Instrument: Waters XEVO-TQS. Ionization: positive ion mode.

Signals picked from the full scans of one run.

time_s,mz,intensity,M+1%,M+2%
202,158.809,4.2e7,-,-
202,200.284,4.0e7,-,-
202,158.873,3.9e7,-,-
202,158.937,3.9e7,-,-
202,159.065,3.8e7,-,-
202,158.681,3.6e7,-,-
202,158.617,3.4e7,-,-
202,158.745,3.4e7,-,-
202,159.001,3.4e7,-,-
202,159.129,3.4e7,-,-
202,158.553,3.3e7,-,-
202,159.193,2.7e7,-,-
202,158.489,2.6e7,-,-
202,281.763,2.4e7,-,-
202,316.645,2.4e7,-,-
202,282.019,2.2e7,-,-
202,281.827,2.2e7,-,-
202,281.891,2.1e7,-,-
202,158.425,2.0e7,-,-
202,281.571,1.9e7,-,-
202,281.443,1.7e7,-,-
202,200.348,1.7e7,-,-
202,281.507,1.6e7,-,-
202,322.918,1.4e7,-,-
202,322.854,1.4e7,-,-
202,159.257,1.4e7,-,-
202,322.790,1.4e7,-,-
202,322.726,1.3e7,-,-
206,140.183,1.3e8,-,-
206,140.247,1.3e8,-,-
206,257.057,1.3e8,-,-
206,256.993,1.3e8,-,-
206,256.929,1.3e8,-,-
206,256.865,1.3e8,-,-
206,256.801,1.3e8,-,-
206,256.737,1.3e8,-,-
206,256.673,1.3e8,-,-
206,256.545,1.3e8,-,-
206,256.481,1.3e8,-,-
206,256.417,1.3e8,-,-
